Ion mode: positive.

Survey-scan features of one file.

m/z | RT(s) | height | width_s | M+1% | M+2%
561.129 | 668 | 6.3e1 | 4 | - | -
307.176 | 668 | 3.0e1 | 7 | - | -
533.670 | 668 | 2.0e1 | 3 | - | -
113.015 | 668 | 1.4e1 | 15 | - | -
471.095 | 669 | 1.7e1 | 5 | - | -
467.094 | 669 | 3.9e1 | 5 | - | -
563.118 | 670 | 2.4e1 | 3 | - | -
115.968 | 671 | 2.3e1 | 8 | - | -
143.956 | 672 | 1.6e1 | 5 | - | -
534.177 | 673 | 6.7e1 | 3 | - | -
494.289 | 673 | 4.0e1 | 3 | - | -
578.168 | 673 | 1.6e1 | 4 | - | -
267.598 | 673 | 1.4e1 | 3 | - | -
410.165 | 673 | 4.6e1 | 5 | - | -
158.003 | 673 | 2.8e1 | 7 | - | -
473.137 | 673 | 2.4e1 | 3 | - | -
128.955 | 673 | 2.3e1 | 3 | - | -
112.019 | 674 | 7.3e1 | 58 | - | -
536.164 | 674 | 2.3e1 | 4 | - | -
112.523 | 674 | 1.5e1 | 8 | - | -
558.254 | 675 | 2.5e1 | 4 | - | -
808.389 | 676 | 6.5e1 | 3 | - | -
807.389 | 676 | 5.9e1 | 4 | - | -
619.207 | 676 | 5.9e1 | 4 | - | -
806.396 | 676 | 5.4e1 | 2 | - | -
1068.041 | 676 | 4.2e1 | 2 | - | -
1092.468 | 676 | 4.2e1 | 3 | - | -
278.614 | 676 | 4.2e1 | 3 | - | -
622.211 | 676 | 3.6e1 | 3 | - | -
574.224 | 676 | 2.1e1 | 3 | - | -
279.622 | 676 | 1.3e1 | 4 | - | -
240.093 | 676 | 7.4e1 | 4 | - | -
502.298 | 676 | 6.9e1 | 3 | - | -
619.218 | 676 | 6.4e1 | 4 | - | -
287.619 | 676 | 6.0e1 | 4 | - | -
287.116 | 676 | 2.9e1 | 3 | - | -
1156.423 | 676 | 2.2e1 | 3 | - | -
1120.492 | 677 | 6.2e1 | 3 | - | -
1151.420 | 677 | 3.2e1 | 3 | - | -
605.676 | 677 | 1.3e1 | 3 | - | -
562.244 | 677 | 5.4e1 | 6 | - | -
631.181 | 677 | 1.5e1 | 5 | - | -
603.203 | 678 | 5.7e1 | 5 | - | -
563.231 | 678 | 3.4e1 | 4 | - | -
495.147 | 678 | 1.5e1 | 6 | - | -
602.215 | 678 | 5.3e1 | 4 | - | -
128.954 | 678 | 2.6e1 | 10 | - | -
535.180 | 679 | 3.5e1 | 5 | - | -
139.989 | 679 | 2.5e1 | 5 | - | -
639.146 | 679 | 2.0e1 | 3 | - | -
139.993 | 679 | 2.7e1 | 7 | - | -
158.961 | 680 | 6.3e1 | 15 | - | -
478.255 | 680 | 3.3e1 | 4 | - | -
543.235 | 681 | 5.8e1 | 3 | - | -
568.193 | 681 | 5.5e1 | 4 | - | -
471.209 | 681 | 3.8e1 | 3 | - | -
141.963 | 681 | 3.7e1 | 15 | - | -
571.196 | 681 | 2.9e1 | 3 | - | -
617.191 | 681 | 2.4e1 | 6 | - | -
182.975 | 681 | 1.6e1 | 7 | - | -
1036.517 | 682 | 6.0e1 | 3 | - | -
544.218 | 682 | 3.4e1 | 4 | - | -
406.161 | 682 | 2.5e1 | 2 | - | -
157.999 | 682 | 2.0e1 | 5 | - | -
546.720 | 682 | 1.6e1 | 3 | - | -
524.258 | 682 | 8.2e1 | 3 | 30 | -
701.319 | 682 | 6.0e1 | 5 | - | -
436.141 | 682 | 2.5e1 | 4 | - | -
130.967 | 682 | 2.2e1 | 2 | - | -
454.160 | 682 | 1.3e1 | 5 | - | -
275.191 | 683 | 2.8e1 | 3 | - | -
263.228 | 683 | 3.8e1 | 5 | - | -
143.962 | 684 | 2.3e1 | 13 | - | -
140.999 | 685 | 1.5e1 | 8 | - | -
100.513 | 686 | 3.0e1 | 15 | - | -
130.972 | 686 | 1.6e1 | 6 | - | -
155.002 | 686 | 1.7e1 | 3 | - | -
558.135 | 687 | 3.5e1 | 5 | - | -
158.005 | 687 | 2.6e1 | 8 | - | -
115.968 | 687 | 2.4e1 | 9 | - | -
467.088 | 687 | 2.3e1 | 6 | - | -
259.200 | 687 | 4.4e1 | 4 | - | -
229.042 | 687 | 2.7e1 | 4 | - | -
501.232 | 687 | 1.7e1 | 5 | - | -
505.226 | 688 | 7.7e1 | 5 | - | -
293.195 | 688 | 6.7e1 | 5 | - | -
315.181 | 688 | 6.4e1 | 3 | - | -
500.246 | 688 | 6.2e1 | 3 | 43 | -
508.242 | 688 | 4.3e1 | 3 | - | -
558.127 | 688 | 4.2e1 | 4 | - | -
1065.344 | 688 | 2.5e1 | 4 | - | -
128.950 | 688 | 2.0e1 | 4 | - | -
470.201 | 688 | 6.1e1 | 4 | - | -
473.122 | 688 | 3.2e1 | 5 | - | -
1033.397 | 688 | 2.8e1 | 3 | - | -
577.189 | 689 | 3.0e1 | 4 | - | -
536.174 | 689 | 1.7e1 | 3 | - | -
423.144 | 689 | 1.6e1 | 3 | - | -
508.251 | 690 | 7.2e1 | 7 | - | -
561.145 | 690 | 5.5e1 | 5 | - | -
